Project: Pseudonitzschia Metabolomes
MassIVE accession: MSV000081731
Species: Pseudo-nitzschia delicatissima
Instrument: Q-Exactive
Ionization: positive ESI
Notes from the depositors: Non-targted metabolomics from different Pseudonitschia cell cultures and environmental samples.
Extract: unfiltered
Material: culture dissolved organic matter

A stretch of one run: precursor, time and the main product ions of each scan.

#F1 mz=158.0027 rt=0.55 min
<pre>
  125.0027[1.00]
  97.0077[0.44]
  106.9921[0.37]
  130.0167[0.06]
  78.9973[0.06]
  134.9725[0.04]
  102.0221[0.03]
  128.0194[0.02]
  116.9620[0.02]
  123.9551[0.02]
  148.0178[0.02]
  158.0032[0.02]
  111.9683[0.02]
  120.0326[0.02]
</pre>

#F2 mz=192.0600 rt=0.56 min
<pre>
  128.0194[1.00]
  146.0300[0.22]
  100.0245[0.14]
  105.0034[0.07]
  110.0087[0.06]
  118.0350[0.05]
  105.9631[0.05]
  151.0355[0.04]
  106.9664[0.03]
  86.9928[0.03]
  82.0140[0.02]
  123.0141[0.01]
</pre>

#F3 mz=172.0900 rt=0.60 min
<pre>
  109.9588[1.00]
  148.9437[0.36]
  148.9771[0.20]
  84.9599[0.18]
  89.9064[0.16]
  130.9664[0.12]
  126.0915[0.12]
  153.9484[0.11]
  166.9541[0.05]
  130.9331[0.05]
  107.9508[0.04]
  125.9607[0.04]
  112.0761[0.04]
  127.9693[0.03]
</pre>

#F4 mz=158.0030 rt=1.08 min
<pre>
  125.0026[1.00]
  97.0077[0.41]
  106.9920[0.36]
  78.9972[0.06]
  148.0186[0.02]
  158.0029[0.02]
  98.0964[0.02]
  140.0705[0.01]
  112.0758[0.01]
  130.0077[0.01]
</pre>

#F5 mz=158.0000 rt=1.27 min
<pre>
  125.0027[1.00]
  97.0078[0.43]
  106.9921[0.35]
  78.9973[0.06]
  140.0707[0.02]
  148.0186[0.02]
  112.0760[0.02]
  158.0031[0.02]
  130.0081[0.02]
  116.0708[0.01]
  98.0602[0.01]
  120.0238[0.01]
</pre>

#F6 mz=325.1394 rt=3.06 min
<pre>
  136.0758[1.00]
  179.0706[0.96]
  196.0973[0.79]
  137.0599[0.41]
  307.1273[0.34]
  308.1116[0.20]
  262.1077[0.20]
  181.1309[0.18]
  119.0492[0.18]
  103.0391[0.18]
  84.0445[0.17]
  147.0443[0.15]
  293.1157[0.12]
  153.1028[0.09]
</pre>

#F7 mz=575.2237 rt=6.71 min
<pre>
  539.2466[1.00]
  575.2219[0.77]
  415.1584[0.36]
  429.1721[0.14]
  521.2346[0.06]
  166.1226[0.04]
  331.1031[0.04]
  89.0596[0.02]
  259.0778[0.02]
  377.1923[0.02]
  557.3608[0.02]
  131.0708[0.01]
  488.0456[0.01]
  140.0676[0.01]
</pre>

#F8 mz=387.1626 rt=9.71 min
<pre>
  341.1310[1.00]
  190.9535[0.89]
  172.9429[0.71]
  323.1199[0.24]
  154.9321[0.12]
  359.1414[0.10]
  364.1475[0.06]
  208.9642[0.04]
  195.9583[0.04]
  213.9698[0.03]
  136.9208[0.03]
  305.1096[0.02]
  149.0959[0.02]
  261.1741[0.02]
</pre>

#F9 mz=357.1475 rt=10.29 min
<pre>
  357.1477[1.00]
  296.2946[0.51]
  185.0811[0.19]
  228.1231[0.05]
  139.0754[0.03]
  167.0706[0.03]
  210.1127[0.03]
  95.0855[0.03]
  136.1123[0.02]
  182.1174[0.02]
  109.1015[0.02]
  164.1067[0.01]
  93.0701[0.01]
  155.1071[0.01]
</pre>

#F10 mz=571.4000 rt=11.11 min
<pre>
  248.1283[1.00]
  266.1387[0.97]
  284.1493[0.32]
  205.1226[0.24]
  161.1326[0.15]
  308.1496[0.07]
  220.1342[0.07]
  322.2004[0.05]
  204.1383[0.05]
  326.1604[0.05]
  108.0444[0.04]
  162.0920[0.04]
  202.1226[0.04]
  447.3470[0.04]
</pre>

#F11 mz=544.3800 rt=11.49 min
<pre>
  183.0653[1.00]
  225.0760[0.21]
  165.0548[0.16]
  137.0598[0.09]
  243.0863[0.07]
  207.0653[0.07]
  179.0703[0.05]
  155.0704[0.04]
  161.0598[0.04]
  295.1899[0.04]
  355.2119[0.03]
  281.1380[0.03]
  91.0542[0.03]
  93.0699[0.03]
</pre>

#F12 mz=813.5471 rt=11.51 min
<pre>
  392.2072[1.00]
  332.1856[0.83]
  314.1746[0.58]
  286.1798[0.40]
  410.2179[0.38]
  350.1970[0.29]
  268.1696[0.20]
  296.1632[0.17]
  287.1650[0.13]
  452.2289[0.11]
  259.1702[0.10]
  305.1734[0.10]
  736.5188[0.09]
  304.1901[0.07]
</pre>

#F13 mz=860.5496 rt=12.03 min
<pre>
  860.5507[1.00]
  314.1746[0.21]
  800.5298[0.17]
  360.1814[0.13]
  296.1640[0.13]
  268.1696[0.13]
  378.1917[0.11]
  332.1859[0.11]
  342.1699[0.09]
  286.1797[0.06]
  740.5096[0.05]
  628.3842[0.05]
  324.1600[0.04]
  568.3604[0.04]
</pre>

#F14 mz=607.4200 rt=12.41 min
<pre>
  607.4185[1.00]
  323.1680[0.20]
  322.1648[0.18]
  495.2946[0.10]
  435.2954[0.07]
  305.1573[0.05]
  547.4076[0.05]
  276.1587[0.05]
  277.1635[0.05]
  304.1531[0.05]
  227.0917[0.03]
  434.2910[0.03]
  258.1478[0.02]
  471.2368[0.02]
</pre>

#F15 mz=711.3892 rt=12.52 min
<pre>
  367.1894[1.00]
  142.9387[0.33]
  711.3884[0.21]
  408.2148[0.02]
  164.9204[0.02]
</pre>

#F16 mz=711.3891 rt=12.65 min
<pre>
  367.1895[1.00]
  142.9387[0.36]
  711.3892[0.20]
  408.2156[0.01]
  164.9206[0.01]
</pre>

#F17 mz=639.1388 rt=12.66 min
<pre>
  367.1894[1.00]
  435.1768[0.27]
  142.9387[0.19]
  90.9767[0.17]
  158.9642[0.09]
  226.9516[0.06]
  503.1660[0.06]
</pre>

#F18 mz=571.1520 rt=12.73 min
<pre>
  367.1896[1.00]
  435.1776[0.21]
  142.9389[0.20]
  90.9769[0.05]
  503.1638[0.04]
  158.9644[0.02]
  226.9512[0.01]
</pre>

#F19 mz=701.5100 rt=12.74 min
<pre>
  701.5087[1.00]
  459.3199[0.15]
  375.1895[0.11]
  589.3831[0.09]
  376.1742[0.06]
  487.3156[0.03]
  320.1842[0.03]
  302.1729[0.02]
  431.2539[0.02]
  347.1938[0.01]
  301.1166[0.01]
  460.3078[0.01]
  319.1257[0.01]
  477.2566[0.01]
</pre>

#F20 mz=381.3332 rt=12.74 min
<pre>
  381.3312[1.00]
  145.0431[0.14]
  129.0480[0.11]
  363.3208[0.06]
  365.3000[0.04]
  347.2894[0.02]
  131.0276[0.02]
  147.0224[0.01]
  340.1629[0.01]
  113.0165[0.01]
  142.9395[0.01]
</pre>

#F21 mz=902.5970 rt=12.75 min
<pre>
  902.5988[1.00]
  296.1656[0.17]
  842.5815[0.13]
  342.1718[0.12]
  314.1759[0.11]
  324.1606[0.11]
  406.1896[0.09]
  268.1707[0.08]
  388.1769[0.05]
  360.1809[0.05]
  226.9530[0.04]
  670.4340[0.04]
  370.1646[0.04]
  158.9651[0.03]
</pre>

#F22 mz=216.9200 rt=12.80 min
<pre>
  80.9481[1.00]
  90.9767[0.28]
  107.9670[0.02]
</pre>

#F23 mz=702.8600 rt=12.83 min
<pre>
  226.9518[1.00]
  158.9643[0.46]
  90.9767[0.36]
  362.9270[0.20]
  430.9152[0.05]
  294.9392[0.04]
</pre>

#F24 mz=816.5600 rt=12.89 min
<pre>
  816.5632[1.00]
  756.5402[0.19]
  293.1721[0.18]
  644.4180[0.11]
  283.1186[0.07]
  362.1605[0.06]
  316.1566[0.06]
  532.2905[0.06]
  270.1499[0.05]
  288.1612[0.03]
  298.1451[0.03]
  704.4384[0.03]
  272.1660[0.03]
  302.1402[0.03]
</pre>

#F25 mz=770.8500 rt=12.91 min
<pre>
  226.9520[1.00]
  158.9644[0.47]
  90.9768[0.35]
  362.9270[0.22]
  430.9141[0.10]
  294.9389[0.04]
</pre>

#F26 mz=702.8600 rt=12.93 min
<pre>
  226.9520[1.00]
  158.9644[0.51]
  90.9767[0.38]
  362.9271[0.21]
  430.9149[0.07]
  294.9389[0.06]
  673.2913[0.02]
</pre>

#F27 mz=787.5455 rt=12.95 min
<pre>
  787.5453[1.00]
  727.5222[0.53]
  277.1537[0.16]
  193.1339[0.14]
  226.9515[0.13]
  615.3963[0.11]
  305.1480[0.10]
  705.5470[0.10]
  323.1601[0.09]
  260.1289[0.05]
  158.9653[0.05]
  259.1432[0.05]
  90.9770[0.05]
  351.2281[0.05]
</pre>

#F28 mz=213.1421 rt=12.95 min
<pre>
  213.1422[1.00]
  145.0430[0.30]
  129.0481[0.20]
  195.1317[0.19]
  197.1107[0.09]
  179.1000[0.06]
  131.0271[0.05]
  147.0219[0.03]
  113.0164[0.01]
  137.0273[0.01]
  192.7799[0.01]
</pre>

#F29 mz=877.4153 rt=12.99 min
<pre>
  877.4164[1.00]
  575.1901[0.48]
  329.0281[0.29]
  629.2351[0.25]
  270.9862[0.16]
  347.1985[0.08]
  293.1496[0.07]
  198.9656[0.03]
  228.9750[0.03]
  288.9987[0.02]
  704.0518[0.02]
  400.4686[0.02]
  629.3189[0.02]
  148.1357[0.01]
</pre>

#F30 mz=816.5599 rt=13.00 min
<pre>
  816.5606[1.00]
  756.5406[0.13]
  283.1172[0.10]
  644.4139[0.09]
  362.1604[0.06]
  288.1599[0.06]
  237.1126[0.03]
  244.1706[0.03]
  532.2899[0.02]
  704.4435[0.02]
  298.1447[0.02]
  344.1517[0.02]
  219.1031[0.02]
  272.1642[0.02]
</pre>

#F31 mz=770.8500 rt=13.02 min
<pre>
  226.9520[1.00]
  158.9644[0.47]
  90.9767[0.36]
  362.9269[0.24]
  430.9133[0.11]
  294.9381[0.04]
  674.7003[0.01]
  569.3318[0.01]
  522.4978[0.01]
</pre>

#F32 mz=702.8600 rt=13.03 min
<pre>
  226.9519[1.00]
  158.9643[0.52]
  90.9767[0.39]
  362.9269[0.21]
  430.9139[0.05]
  294.9387[0.05]
</pre>

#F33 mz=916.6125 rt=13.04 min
<pre>
  916.6141[1.00]
  314.1750[0.24]
  332.1851[0.20]
  286.1807[0.19]
  360.1808[0.17]
  856.5978[0.14]
  296.1657[0.11]
  378.1928[0.11]
  342.1717[0.06]
  684.4518[0.03]
  287.1646[0.03]
  744.4672[0.03]
  796.5638[0.03]
  486.2841[0.03]
</pre>

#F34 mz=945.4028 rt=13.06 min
<pre>
  877.4160[1.00]
  575.1912[0.34]
  329.0280[0.22]
  629.2365[0.16]
  270.9857[0.15]
  347.1972[0.07]
  293.1484[0.06]
  288.9969[0.04]
  345.0240[0.04]
  198.9649[0.03]
  148.9258[0.02]
  286.9825[0.01]
  228.9759[0.01]
  210.9646[0.01]
</pre>

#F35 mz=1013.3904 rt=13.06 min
<pre>
  877.4164[1.00]
  575.1918[0.33]
  329.0275[0.22]
  629.2401[0.19]
  345.0231[0.16]
  148.9258[0.15]
  270.9858[0.14]
  293.1493[0.07]
  347.1967[0.06]
  232.9472[0.02]
  226.9530[0.02]
  288.9980[0.02]
  198.9653[0.02]
  784.4418[0.02]
</pre>

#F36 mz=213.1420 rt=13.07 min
<pre>
  213.1423[1.00]
  145.0430[0.31]
  195.1315[0.19]
  129.0480[0.18]
  197.1107[0.09]
  179.1002[0.06]
  131.0273[0.05]
  147.0223[0.03]
  113.0167[0.01]
  148.9437[0.01]
  195.0950[0.01]
  95.0161[0.01]
</pre>

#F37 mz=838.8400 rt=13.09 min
<pre>
  226.9520[1.00]
  158.9647[0.31]
  362.9264[0.25]
  430.9151[0.23]
  90.9767[0.13]
  816.4514[0.10]
  288.9225[0.07]
  735.4830[0.07]
  216.9228[0.07]
  776.4259[0.06]
</pre>

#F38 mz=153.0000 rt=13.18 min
<pre>
  89.0021[1.00]
  111.9685[0.94]
  129.9791[0.56]
  98.0074[0.47]
  117.9597[0.31]
  88.9525[0.24]
  112.0181[0.23]
  135.9703[0.19]
  100.0145[0.19]
  88.0044[0.13]
  140.9757[0.12]
  101.0110[0.11]
  97.0096[0.08]
  106.9630[0.08]
</pre>

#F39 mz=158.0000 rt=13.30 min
<pre>
  125.0027[1.00]
  97.0078[0.44]
  106.9921[0.36]
  78.9973[0.06]
  148.0188[0.03]
  111.9685[0.03]
  134.9719[0.02]
  129.9794[0.02]
  112.1122[0.02]
  130.0082[0.02]
  158.0035[0.02]
  120.0238[0.01]
  116.9606[0.01]
  140.0707[0.01]
</pre>

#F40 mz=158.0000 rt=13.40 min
<pre>
  125.0026[1.00]
  97.0077[0.42]
  106.9920[0.35]
  78.9972[0.06]
  111.9685[0.04]
  129.9790[0.03]
  148.0185[0.03]
  130.0080[0.02]
  158.0038[0.02]
  140.0706[0.02]
  134.9720[0.01]
  120.0238[0.01]
  112.1121[0.01]
</pre>

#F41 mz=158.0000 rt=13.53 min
<pre>
  125.0026[1.00]
  97.0077[0.43]
  106.9920[0.36]
  78.9973[0.06]
  111.9683[0.05]
  129.9789[0.04]
  148.0186[0.03]
  158.0037[0.02]
  140.0709[0.02]
  130.0080[0.02]
  112.1122[0.01]
</pre>

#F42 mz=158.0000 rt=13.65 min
<pre>
  125.0026[1.00]
  97.0077[0.43]
  106.9920[0.35]
  78.9972[0.06]
  111.9683[0.05]
  129.9789[0.03]
  148.0188[0.02]
  158.0038[0.02]
  140.0704[0.01]
  130.0077[0.01]
  120.0237[0.01]
  88.9525[0.01]
  112.0756[0.01]
</pre>
